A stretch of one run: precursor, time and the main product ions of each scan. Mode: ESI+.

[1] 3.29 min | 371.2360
[100.0776 3]
[100.1120 6]
[111.0434 6]
[112.1111 2]
[114.0912 2]
[128.0713 10]
[140.0712 3]
[182.1539 22]
[209.1664 8]
[210.1489 100]
[211.1521 9]
[227.1752 11]
[228.1612 2]
[244.2021 8]
[337.2144 3]
[354.2384 2]

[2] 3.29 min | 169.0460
[89.0474 6]
[115.0560 100]
[116.0603 6]
[127.0603 6]
[128.0566 6]
[130.0673 8]
[141.0418 4]
[141.0630 8]
[141.0729 8]
[142.0625 10]
[142.0691 19]
[152.0624 4]
[152.0788 4]
[153.0658 8]
[153.0768 5]
[154.0674 7]
[155.0829 4]
[167.0715 4]

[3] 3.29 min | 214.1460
[69.0702 20]
[79.0539 34]
[83.0849 34]
[96.0817 41]
[99.0070 59]
[99.0149 27]
[100.0838 21]
[111.0441 100]
[112.1110 26]
[112.1176 27]
[114.0922 86]
[114.1286 19]
[157.0521 21]
[168.0724 26]
[170.0576 26]
[199.1009 23]
[200.0998 18]
[214.1444 18]

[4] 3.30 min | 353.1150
[100.1125 67]
[112.1119 100]
[123.0870 17]
[125.0598 91]
[125.0677 33]
[128.0697 35]
[149.0256 17]
[159.0637 21]
[189.0713 28]
[189.0827 20]
[208.1368 18]
[210.1487 66]
[219.0805 37]
[235.0777 22]
[275.2332 23]
[279.1031 28]
[293.1175 20]
[294.2187 17]

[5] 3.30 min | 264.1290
[83.0912 18]
[91.0549 19]
[106.1014 13]
[112.1094 34]
[112.1160 26]
[119.0499 40]
[123.0436 52]
[123.0535 20]
[124.0378 21]
[124.0865 42]
[136.0764 100]
[137.0767 17]
[147.0425 28]
[165.0281 14]
[165.0595 28]
[182.1209 26]
[183.0369 30]
[246.1613 12]

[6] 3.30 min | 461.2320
[86.0951 16]
[112.1132 15]
[129.1027 11]
[160.0734 37]
[161.1008 18]
[177.0927 24]
[177.1024 22]
[201.1252 11]
[211.1223 14]
[230.0904 15]
[267.1626 17]
[301.1393 11]
[325.0337 11]
[333.0786 100]
[344.1832 13]
[390.2640 13]
[417.2360 18]
[443.2227 18]

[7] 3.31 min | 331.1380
[132.0801 50]
[132.0891 13]
[134.0971 11]
[135.0815 30]
[188.1435 17]
[199.1163 17]
[216.1436 13]
[226.1240 11]
[227.1296 12]
[228.0306 9]
[228.1383 25]
[242.1576 52]
[272.1282 31]
[272.1447 18]
[285.1620 20]
[286.1439 18]
[314.1392 100]
[315.1377 14]

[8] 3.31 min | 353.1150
[97.0720 25]
[100.1101 26]
[112.1126 88]
[112.1197 25]
[114.0946 40]
[124.0794 25]
[125.0579 100]
[128.0749 33]
[159.0541 24]
[189.0718 23]
[219.0770 40]
[219.0893 71]
[235.0796 22]
[236.0586 22]
[243.1790 25]
[275.2450 25]
[323.1257 29]
[335.1964 31]

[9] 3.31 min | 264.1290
[83.0887 11]
[91.0584 28]
[112.1123 67]
[119.0480 29]
[119.0570 24]
[121.0753 12]
[123.0440 69]
[123.0550 14]
[124.0876 28]
[136.0770 100]
[147.0432 57]
[151.0581 12]
[165.0525 35]
[182.1230 15]
[183.0420 15]
[183.0750 11]
[183.0855 14]
[183.1125 13]

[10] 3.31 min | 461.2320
[112.1141 16]
[112.1218 10]
[125.0644 9]
[158.0410 12]
[160.0753 15]
[161.0822 9]
[174.0788 10]
[177.0974 38]
[177.1102 9]
[204.1271 11]
[215.1397 16]
[243.1338 16]
[264.1351 10]
[301.1365 10]
[316.1687 13]
[333.0801 100]
[334.0918 11]
[361.1517 11]

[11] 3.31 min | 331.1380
[112.1127 35]
[132.0813 93]
[135.0816 60]
[178.0871 17]
[199.1127 24]
[216.1399 24]
[228.1466 37]
[242.1579 88]
[243.1505 18]
[250.1196 19]
[272.1286 87]
[273.1364 16]
[285.1507 34]
[285.1646 22]
[286.1659 21]
[314.1384 100]
[315.1417 23]
[316.1423 25]

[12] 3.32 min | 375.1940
[108.0559 13]
[109.0713 6]
[112.1136 28]
[147.0741 8]
[170.1264 6]
[206.1304 64]
[224.1389 21]
[226.1545 7]
[242.1496 100]
[243.1508 12]
[256.1683 7]
[274.1769 18]
[274.1886 8]
[276.1230 7]
[298.1786 7]
[343.1972 31]
[357.2177 10]
[375.1936 9]

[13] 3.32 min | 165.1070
[83.0615 100]
[83.0862 7]
[83.0908 4]
[84.0570 30]
[91.0521 5]
[94.0631 5]
[94.0840 6]
[106.0644 11]
[107.0731 24]
[107.0803 4]
[115.0572 5]
[120.0789 9]
[120.0857 5]
[121.0854 9]
[121.0920 19]
[122.0947 4]
[123.0700 10]
[150.0257 13]

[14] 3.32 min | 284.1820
[91.0520 8]
[95.0520 9]
[96.0529 8]
[109.0672 11]
[112.1141 100]
[113.1160 11]
[115.0772 16]
[124.0755 11]
[137.0967 60]
[138.0938 11]
[143.0492 11]
[166.1240 75]
[166.1598 8]
[167.1221 8]
[184.0957 8]
[203.1085 8]
[208.1705 11]
[249.1632 10]

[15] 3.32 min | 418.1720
[83.0861 3]
[86.0968 4]
[112.1128 100]
[113.1154 4]
[120.0705 3]
[124.1120 4]
[128.0728 3]
[146.0593 4]
[160.0677 3]
[174.0555 6]
[177.0977 5]
[179.0904 3]
[197.1398 3]
[286.1806 4]
[328.1868 4]
[383.1445 3]
[387.2246 17]
[387.2389 7]

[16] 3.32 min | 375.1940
[108.0598 23]
[111.0492 10]
[112.1132 32]
[116.0840 12]
[125.0996 11]
[130.0512 9]
[147.0762 10]
[206.1293 54]
[207.1306 12]
[215.1116 10]
[242.1510 100]
[256.1674 13]
[274.1779 25]
[277.1255 10]
[330.2007 11]
[343.2040 26]
[357.2169 9]
[375.1929 13]

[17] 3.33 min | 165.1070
[55.0552 6]
[80.0532 3]
[81.0596 4]
[83.0611 100]
[83.0903 4]
[84.0563 23]
[84.0632 3]
[106.0633 5]
[107.0731 26]
[115.0612 5]
[119.0866 4]
[120.0829 19]
[121.0873 21]
[121.0937 5]
[122.0947 6]
[139.0513 4]
[148.0735 5]
[150.0293 4]

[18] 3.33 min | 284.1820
[97.0643 8]
[109.0676 8]
[110.0600 8]
[112.1117 100]
[115.0784 19]
[122.0716 9]
[123.0827 16]
[136.0734 10]
[137.0972 55]
[138.0946 8]
[143.0450 16]
[143.0507 8]
[153.0902 9]
[166.1199 28]
[166.1298 31]
[167.1279 11]
[266.1760 9]
[266.2102 9]

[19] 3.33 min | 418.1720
[112.1123 100]
[113.1156 19]
[124.1121 8]
[127.0746 7]
[146.0582 8]
[146.0693 9]
[174.0555 8]
[177.1060 10]
[184.1313 12]
[223.1275 7]
[261.0885 10]
[286.1759 19]
[289.0841 8]
[307.2026 10]
[329.1862 8]
[376.2819 8]
[387.2150 19]
[387.2301 30]

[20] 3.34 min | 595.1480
[325.0710 34]
[355.0812 17]
[379.0803 55]
[379.0971 17]
[391.0887 24]
[409.0940 48]
[409.1138 13]
[421.0925 32]
[427.1012 51]
[428.1133 18]
[439.1024 39]
[457.1145 100]
[458.1165 25]
[475.1227 14]
[481.1100 27]
[499.1284 19]
[523.1260 30]
[541.1332 27]

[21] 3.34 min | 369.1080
[112.1127 31]
[114.0922 100]
[118.0475 6]
[135.0802 7]
[160.0719 6]
[175.0641 6]
[177.0867 15]
[205.0697 15]
[235.0888 11]
[240.1243 8]
[248.1269 7]
[265.0930 23]
[268.1674 7]
[295.0970 8]
[298.1725 7]
[309.1154 12]
[339.1259 10]
[352.2412 6]

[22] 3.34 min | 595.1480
[271.0614 27]
[325.0713 22]
[355.0853 19]
[379.0829 58]
[409.0866 42]
[409.1071 22]
[421.0950 23]
[427.1003 29]
[428.1113 18]
[433.0973 19]
[439.0969 39]
[457.1097 100]
[457.1251 28]
[458.1180 17]
[481.1161 24]
[523.1322 22]
[523.3582 35]
[541.1376 36]

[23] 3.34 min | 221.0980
[107.0720 14]
[108.0831 9]
[112.1120 10]
[120.0815 8]
[121.0380 100]
[121.0451 64]
[121.0793 16]
[121.0872 9]
[121.0945 11]
[122.0971 11]
[123.0472 11]
[139.0511 99]
[139.0914 35]
[140.1108 14]
[147.0944 8]
[162.0881 8]
[162.1238 13]
[176.1401 11]

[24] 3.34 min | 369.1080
[112.1110 24]
[112.1185 16]
[114.0926 100]
[118.0479 10]
[149.0244 14]
[160.0724 34]
[175.0559 21]
[177.0854 11]
[205.0690 15]
[207.0646 12]
[226.1449 15]
[235.0782 24]
[240.1192 11]
[248.1326 13]
[250.1628 10]
[268.1619 13]
[295.1093 11]
[352.1897 12]

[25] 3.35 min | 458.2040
[103.0553 10]
[108.0876 8]
[114.0898 8]
[118.0647 7]
[120.0819 100]
[121.0847 8]
[123.0531 7]
[146.0631 6]
[165.0538 5]
[202.1628 26]
[208.0275 10]
[277.1176 5]
[313.2646 8]
[342.1583 7]
[345.2589 5]
[440.2544 9]
[441.2539 7]
[458.2075 21]

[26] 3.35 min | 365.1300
[95.0621 62]
[109.0646 52]
[112.1156 100]
[133.1013 52]
[138.0979 49]
[145.0790 78]
[159.0776 55]
[189.0498 81]
[232.0781 60]
[255.1923 71]
[267.1304 52]
[305.1635 60]
[307.1620 96]
[307.2412 65]
[337.2084 70]
[347.1626 51]
[348.1603 84]
[348.2257 65]

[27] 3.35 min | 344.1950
[86.0616 12]
[89.0596 100]
[105.0707 7]
[112.1161 19]
[114.0662 6]
[114.0920 38]
[114.0995 10]
[123.0864 7]
[130.0524 6]
[133.0864 59]
[133.0948 13]
[177.1104 13]
[178.0965 10]
[200.1325 6]
[216.0692 7]
[226.1474 14]
[244.1197 7]
[326.1972 7]

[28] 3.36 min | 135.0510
[77.0388 49]
[79.0519 2]
[79.0569 3]
[79.0647 3]
[91.0545 17]
[92.0605 3]
[93.0658 3]
[94.0504 3]
[94.0627 2]
[95.0517 7]
[105.0773 5]
[107.0501 100]
[108.0457 3]
[115.0534 6]
[118.0652 3]
[119.0555 3]
[120.0611 4]
[120.0660 2]

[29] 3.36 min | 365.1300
[98.0617 24]
[112.1119 100]
[114.0913 26]
[126.1288 33]
[142.0949 23]
[161.0643 26]
[180.0827 24]
[203.0809 25]
[208.0957 32]
[263.1736 25]
[270.1992 30]
[284.1439 34]
[290.1064 51]
[304.1717 29]
[306.1485 30]
[307.1616 61]
[348.1577 38]
[348.3075 38]

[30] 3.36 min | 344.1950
[86.0608 9]
[89.0599 100]
[97.0691 7]
[100.0742 7]
[100.0800 5]
[112.1114 22]
[114.0917 38]
[121.1001 13]
[133.0876 64]
[146.1052 5]
[177.1133 5]
[208.1374 9]
[214.1471 10]
[245.1309 6]
[252.1594 5]
[262.1082 7]
[263.1575 5]
[285.1434 5]

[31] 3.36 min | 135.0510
[77.0398 96]
[77.0451 22]
[78.0416 6]
[78.0480 6]
[79.0542 11]
[91.0486 5]
[91.0553 22]
[91.0638 5]
[95.0498 6]
[105.0663 7]
[106.0667 5]
[107.0496 100]
[107.0557 39]
[115.0524 8]
[118.0464 6]
[119.0466 10]
[119.0535 12]
[120.0537 7]

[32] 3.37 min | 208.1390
[79.0553 36]
[81.0687 50]
[81.0753 14]
[83.0856 9]
[83.0907 7]
[109.0367 10]
[109.0519 8]
[109.0638 59]
[109.0754 100]
[110.0659 7]
[126.0612 7]
[126.0888 28]
[126.0983 12]
[127.0864 10]
[135.0838 7]
[137.0869 10]
[151.0641 41]
[152.0627 7]

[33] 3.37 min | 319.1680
[72.0492 23]
[98.0977 22]
[112.1111 35]
[117.0676 25]
[118.0505 34]
[120.0623 25]
[120.0829 28]
[140.1177 53]
[157.1329 73]
[158.1316 35]
[172.1433 100]
[172.1564 34]
[190.1264 24]
[218.1499 94]
[219.1535 24]
[238.1106 43]
[302.1776 42]
[319.1696 42]

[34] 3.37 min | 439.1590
[69.0461 2]
[96.0558 20]
[96.0620 5]
[100.1106 4]
[102.0612 2]
[112.1127 9]
[114.0665 59]
[149.0264 6]
[170.0924 3]
[177.0899 3]
[207.0659 4]
[207.0825 2]
[215.1155 100]
[216.1156 9]
[265.1127 4]
[410.2334 2]

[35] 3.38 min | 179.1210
[70.0611 7]
[97.0736 96]
[97.0806 100]
[98.0965 7]
[106.0643 13]
[107.0470 40]
[107.0553 28]
[110.0995 13]
[117.0589 11]
[117.0690 13]
[118.0647 10]
[134.0427 8]
[135.0803 52]
[136.0756 15]
[137.0844 9]
[144.0538 10]
[150.0579 8]
[152.0656 12]

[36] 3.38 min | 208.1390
[79.0530 12]
[79.0581 8]
[81.0434 4]
[81.0506 4]
[81.0699 30]
[83.0867 9]
[105.0694 4]
[109.0394 9]
[109.0654 21]
[109.0760 100]
[126.0858 6]
[126.0925 16]
[126.1007 4]
[127.0860 8]
[127.0939 5]
[151.0629 12]
[151.0728 4]
[191.1548 4]

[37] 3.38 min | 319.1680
[72.0447 38]
[114.1308 31]
[118.0497 60]
[120.0653 27]
[131.0878 22]
[135.0770 42]
[148.1122 29]
[157.1331 28]
[157.1424 29]
[162.0917 24]
[164.0851 25]
[172.1445 100]
[218.1477 39]
[222.1498 22]
[238.1082 69]
[242.1445 31]
[266.1849 22]
[319.1711 54]

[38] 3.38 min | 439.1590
[96.0553 12]
[96.0629 4]
[100.1154 2]
[112.1142 8]
[114.0661 63]
[114.0927 3]
[115.0729 2]
[143.0856 2]
[149.0245 3]
[170.0930 3]
[207.0683 5]
[215.1151 100]
[216.1161 8]
[328.6865 2]
[421.1694 2]
[421.3187 3]

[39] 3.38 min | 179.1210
[70.0669 7]
[77.0369 5]
[94.0331 5]
[97.0757 100]
[105.0712 5]
[106.0414 11]
[106.0640 5]
[106.0705 8]
[107.0496 34]
[107.0828 5]
[117.0600 7]
[122.0888 5]
[135.0796 20]
[146.0610 6]
[147.0701 7]
[150.0554 6]
[151.1001 6]
[164.1176 4]

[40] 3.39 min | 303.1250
[83.0864 7]
[106.0411 6]
[133.1137 3]
[146.0690 3]
[147.0542 4]
[162.0311 100]
[163.0334 4]
[171.0921 4]
[178.1666 6]
[216.1758 4]
[217.1047 4]
[221.0984 4]
[222.0945 3]
[222.1127 6]
[244.1067 38]
[244.1207 15]
[245.1128 10]
[303.1237 4]

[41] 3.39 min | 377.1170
[69.0328 5]
[102.0959 5]
[112.1109 20]
[116.0782 6]
[120.0813 6]
[172.0883 10]
[193.1369 22]
[243.0880 81]
[244.0923 11]
[251.1885 23]
[261.1356 6]
[316.2393 8]
[319.1381 100]
[320.1404 8]
[333.2595 17]
[333.2719 12]
[334.2698 12]
[359.1344 5]

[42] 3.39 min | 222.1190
[77.0401 35]
[79.0557 25]
[94.0669 18]
[95.0598 100]
[107.0721 29]
[123.0438 35]
[123.0912 58]
[134.0995 26]
[140.0735 37]
[141.0996 30]
[141.1076 32]
[146.0960 27]
[149.0298 18]
[176.1448 17]
[176.1547 23]
[179.0941 20]
[189.1536 18]
[204.1419 43]

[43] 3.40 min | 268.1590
[67.0569 23]
[79.0542 23]
[83.0848 25]
[93.0684 23]
[105.0698 25]
[107.0836 27]
[109.1020 90]
[112.1104 75]
[112.1173 100]
[114.0690 27]
[125.0990 23]
[152.1083 73]
[153.0898 43]
[168.1021 25]
[170.1161 55]
[170.1242 33]
[187.0877 22]
[250.1820 22]

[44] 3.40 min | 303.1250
[106.0426 7]
[112.1135 15]
[126.0962 7]
[134.0983 7]
[136.0861 6]
[144.0837 6]
[145.0969 8]
[159.0890 7]
[162.0309 100]
[176.1173 9]
[196.1002 7]
[221.1121 8]
[221.1733 6]
[222.1154 12]
[228.2000 11]
[231.1981 6]
[244.1080 20]
[295.1093 7]

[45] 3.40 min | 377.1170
[112.1084 6]
[112.1204 5]
[172.0795 5]
[172.0918 10]
[193.1365 13]
[193.1485 5]
[207.1479 7]
[243.0893 100]
[244.0871 6]
[251.1813 5]
[251.1902 11]
[319.1375 65]
[320.1431 8]
[333.2466 5]
[333.2673 14]
[333.2816 13]
[334.2746 6]
[359.1365 5]

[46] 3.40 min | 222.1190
[95.0599 31]
[95.0645 23]
[106.0664 29]
[120.0797 25]
[121.0340 14]
[121.0898 16]
[122.0655 14]
[123.0880 37]
[123.0953 100]
[140.0658 18]
[140.0766 20]
[140.1051 16]
[141.0734 18]
[141.1025 26]
[149.0237 26]
[176.1446 15]
[204.0821 17]
[204.1407 25]

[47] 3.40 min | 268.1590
[67.0554 46]
[81.0695 12]
[83.0882 12]
[93.0722 17]
[107.0789 14]
[109.1026 100]
[112.1128 94]
[125.0669 13]
[125.0977 22]
[135.0853 15]
[139.0791 19]
[152.1066 43]
[153.0916 40]
[168.1053 16]
[170.1175 73]
[170.1244 21]
[186.1042 11]
[187.1447 25]

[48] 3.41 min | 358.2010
[83.0864 14]
[86.0587 11]
[89.0614 13]
[100.1135 10]
[103.0443 25]
[112.1123 47]
[114.0561 50]
[114.0935 16]
[128.0702 15]
[133.0836 19]
[137.1014 10]
[161.0942 11]
[165.0895 12]
[168.1352 13]
[182.1535 13]
[196.1330 100]
[197.1407 10]
[210.1519 29]

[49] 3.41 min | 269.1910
[67.0534 21]
[70.0713 21]
[95.0847 13]
[109.1005 100]
[109.1067 29]
[110.0688 13]
[111.0835 16]
[112.1114 36]
[123.0890 13]
[125.0956 29]
[135.0808 24]
[152.1055 36]
[152.1145 14]
[153.0912 66]
[169.1099 14]
[170.1167 82]
[187.1462 21]
[269.1934 18]

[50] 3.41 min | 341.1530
[87.0478 21]
[89.0602 14]
[94.0667 12]
[98.1028 13]
[103.0402 37]
[104.1081 13]
[111.0453 15]
[112.0793 12]
[112.1128 100]
[116.0643 16]
[132.0795 13]
[139.0896 15]
[145.0655 15]
[178.1099 13]
[196.1368 15]
[210.1503 18]
[259.1264 19]
[324.1558 12]

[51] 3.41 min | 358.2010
[83.0880 47]
[89.0602 24]
[91.0571 32]
[103.0391 37]
[112.1096 46]
[112.1161 78]
[114.0544 100]
[126.0589 29]
[128.0702 34]
[133.0863 25]
[137.0941 28]
[143.1188 25]
[160.0740 28]
[182.1525 56]
[196.1308 60]
[196.1405 43]
[210.1539 48]
[213.0075 57]

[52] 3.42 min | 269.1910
[93.0755 36]
[104.0703 18]
[105.0741 25]
[109.1031 100]
[110.0735 28]
[112.1162 33]
[125.0964 18]
[125.1050 26]
[127.0625 17]
[152.1093 72]
[153.0685 20]
[153.0904 38]
[170.1180 49]
[171.1201 18]
[187.0845 17]
[187.1117 21]
[197.0962 18]
[253.0917 17]

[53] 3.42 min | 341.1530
[100.1155 10]
[103.0423 23]
[111.0450 22]
[112.1136 100]
[114.0929 22]
[137.0923 11]
[139.0755 11]
[164.1162 11]
[167.0946 15]
[175.1049 15]
[178.0912 17]
[182.1607 14]
[198.1601 13]
[222.1582 11]
[260.1261 10]
[323.1902 11]
[323.2183 13]
[341.1565 11]

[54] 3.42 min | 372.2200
[100.1102 3]
[112.1114 16]
[112.1189 4]
[114.0916 100]
[115.0954 5]
[131.1173 8]
[178.0988 2]
[206.1178 3]
[210.1527 3]
[227.1775 40]
[228.1601 15]
[228.1743 5]
[229.1564 2]
[244.2014 3]
[262.2067 2]
[281.0914 2]
[288.1503 2]

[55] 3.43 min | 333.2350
[98.0978 13]
[112.1124 25]
[123.0950 8]
[124.1123 10]
[151.1223 11]
[178.1207 10]
[193.1355 85]
[205.1330 8]
[207.1509 30]
[233.1319 9]
[234.1142 8]
[234.1558 9]
[251.1446 14]
[251.1875 100]
[252.1941 9]
[261.1680 8]
[287.2103 17]
[316.2379 31]

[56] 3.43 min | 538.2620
[97.0299 17]
[112.1119 29]
[172.1365 37]
[286.1740 13]
[292.1333 12]
[298.1602 9]
[298.1734 10]
[306.9122 8]
[316.1851 20]
[324.1515 8]
[359.2358 13]
[406.2475 69]
[448.2188 100]
[449.2235 37]
[449.2394 14]
[453.2327 10]
[521.2310 10]
[521.3443 16]

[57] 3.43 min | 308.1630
[91.0554 31]
[97.0774 48]
[112.1094 37]
[112.1135 100]
[114.0926 21]
[120.0513 18]
[131.0514 25]
[135.0827 18]
[136.1206 21]
[137.0729 18]
[168.0272 20]
[168.0348 31]
[179.1541 39]
[191.0760 26]
[209.0936 40]
[227.1101 33]
[256.7899 20]
[291.1725 31]

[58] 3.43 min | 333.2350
[98.0977 10]
[110.0971 11]
[112.1131 36]
[124.1143 8]
[151.1252 24]
[169.1064 9]
[178.1237 11]
[193.1337 69]
[205.1362 11]
[207.1492 23]
[233.1274 21]
[234.1145 12]
[234.1494 10]
[251.1389 23]
[251.1876 100]
[252.1883 11]
[287.2152 7]
[316.2394 24]

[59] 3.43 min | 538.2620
[112.1117 21]
[112.1197 27]
[136.0752 21]
[172.1367 51]
[177.1057 17]
[205.0793 12]
[229.0837 16]
[263.1378 16]
[281.1902 14]
[286.1643 13]
[316.1766 32]
[337.2064 14]
[406.2315 12]
[406.2495 44]
[407.2454 14]
[430.2073 13]
[448.2213 100]
[449.2156 19]

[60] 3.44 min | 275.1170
[91.0533 23]
[95.0598 22]
[107.0545 18]
[120.0809 29]
[121.0326 17]
[134.0966 18]
[145.0648 14]
[145.0810 19]
[176.0735 18]
[176.1081 27]
[193.0820 15]
[193.0950 17]
[193.1055 24]
[193.1357 18]
[194.0863 100]
[194.0970 35]
[194.1142 24]
[194.1258 16]

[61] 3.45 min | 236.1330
[96.0833 26]
[108.0796 72]
[108.0897 17]
[118.0617 28]
[121.0912 88]
[134.0970 31]
[136.0757 49]
[136.1232 17]
[137.0655 17]
[137.0738 20]
[148.1144 20]
[154.0513 19]
[154.0874 100]
[154.1207 18]
[154.1293 19]
[155.0813 34]
[160.1114 45]
[190.1604 29]

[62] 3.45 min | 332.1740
[70.0286 15]
[87.0450 19]
[101.0604 27]
[112.1123 19]
[128.0697 20]
[156.1033 37]
[157.0474 25]
[157.0550 20]
[170.0973 19]
[193.1326 23]
[196.1347 15]
[207.1495 21]
[214.1467 44]
[228.1584 16]
[233.1290 64]
[234.1128 34]
[251.1415 100]
[251.1898 29]

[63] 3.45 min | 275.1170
[91.0535 31]
[95.0558 24]
[95.0635 49]
[107.0515 22]
[119.0942 27]
[135.0836 23]
[148.0734 25]
[176.1073 51]
[184.1379 27]
[193.1058 28]
[193.1366 34]
[194.0752 35]
[194.0857 93]
[194.0951 63]
[194.1064 100]
[194.1206 48]
[258.1930 26]
[259.0996 25]

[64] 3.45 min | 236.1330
[91.0556 19]
[93.0582 18]
[108.0825 100]
[109.0781 34]
[120.0834 15]
[121.0897 38]
[132.0795 17]
[136.0753 14]
[137.0712 50]
[154.0856 77]
[154.0923 33]
[154.1217 35]
[155.0875 18]
[160.1130 27]
[176.1098 14]
[190.1559 21]
[190.1675 14]
[207.1455 21]

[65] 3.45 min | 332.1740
[70.0314 24]
[87.0432 30]
[87.0478 23]
[101.0585 29]
[112.1139 47]
[128.0707 22]
[134.0475 21]
[146.0818 44]
[156.1045 29]
[157.0487 33]
[170.1180 28]
[174.0770 25]
[193.1402 26]
[214.1442 80]
[228.1599 37]
[233.1283 71]
[234.1150 59]
[251.1404 100]

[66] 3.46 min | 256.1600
[67.0549 3]
[83.0894 4]
[91.0560 3]
[93.0708 8]
[95.0857 100]
[96.0826 2]
[96.0911 6]
[97.0648 4]
[112.1116 12]
[112.1169 5]
[121.0648 2]
[126.1284 2]
[138.0912 19]
[174.0572 15]

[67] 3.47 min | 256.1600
[83.0880 5]
[91.0525 4]
[93.0688 6]
[93.0764 5]
[95.0859 100]
[96.0853 2]
[96.0917 4]
[97.0637 3]
[112.1108 10]
[138.0909 11]
[138.0997 4]
[174.0556 15]
[174.0655 5]

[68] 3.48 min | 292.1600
[107.0498 100]
[114.0933 8]
[121.0917 7]
[123.0447 33]
[135.0785 18]
[137.0619 28]
[147.0813 26]
[148.0814 8]
[149.0286 9]
[152.0777 11]
[164.1076 46]
[165.0917 65]
[166.0947 17]
[210.0738 11]
[210.1141 35]
[246.1877 20]
[274.1918 8]
[275.1733 9]

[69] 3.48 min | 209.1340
[82.0673 9]
[83.0877 12]
[91.0513 13]
[106.0631 9]
[108.0423 5]
[108.0491 6]
[108.0876 8]
[109.0763 100]
[110.0765 9]
[112.1141 31]
[127.0764 32]
[127.0888 61]
[136.1161 6]
[147.0923 6]
[152.0660 7]
[163.1458 6]
[164.0773 8]
[165.0642 9]

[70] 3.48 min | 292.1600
[107.0469 78]
[107.0533 77]
[108.0538 27]
[114.0990 20]
[119.0855 18]
[123.0449 60]
[135.0804 43]
[137.0592 38]
[147.0809 30]
[164.1035 34]
[164.1114 29]
[165.0922 100]
[186.1331 18]
[194.1178 23]
[210.0732 33]
[210.1211 29]
[211.1015 20]
[274.1807 22]

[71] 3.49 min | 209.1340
[80.0471 6]
[82.0661 12]
[83.0869 20]
[85.0499 12]
[109.0755 100]
[109.0841 16]
[112.1134 63]
[122.1082 8]
[124.0785 12]
[127.0744 31]
[127.0844 14]
[127.0900 10]
[127.1025 11]
[136.1146 7]
[153.0714 7]
[155.0776 7]
[181.0827 7]
[183.1293 8]

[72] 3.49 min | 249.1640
[69.0451 100]
[79.0554 6]
[81.0688 7]
[109.0785 11]
[123.0896 5]
[130.0697 5]
[134.1004 13]
[150.0946 4]
[151.0400 7]
[151.1236 91]
[152.1306 6]
[166.0897 5]
[167.0801 12]
[167.0910 13]
[167.1190 71]
[168.0971 5]
[168.1261 14]
[249.1613 9]

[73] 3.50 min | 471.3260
[100.1125 11]
[112.1121 15]
[114.0907 14]
[114.0977 14]
[209.1647 16]
[210.1464 10]
[213.1960 21]
[227.1717 11]
[228.1598 27]
[230.2240 13]
[241.1604 9]
[326.2811 27]
[343.3092 17]
[358.2720 12]
[435.3306 31]
[436.3381 10]
[453.3456 100]
[454.3500 12]

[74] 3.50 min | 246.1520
[85.0274 18]
[85.0322 20]
[98.0979 25]
[107.0458 18]
[107.0530 48]
[112.1117 29]
[112.1175 55]
[113.0239 100]
[121.0630 61]
[121.0713 58]
[134.0935 22]
[146.0957 40]
[147.0454 20]
[147.0845 17]
[164.0738 25]
[164.0856 20]
[164.1090 66]
[165.0939 17]

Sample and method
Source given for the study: cover crops
Preparation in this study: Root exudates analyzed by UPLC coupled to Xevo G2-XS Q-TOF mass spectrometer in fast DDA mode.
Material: root exudate
Data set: CoverCrop RootExudates LCMS/MS DDA
Accession: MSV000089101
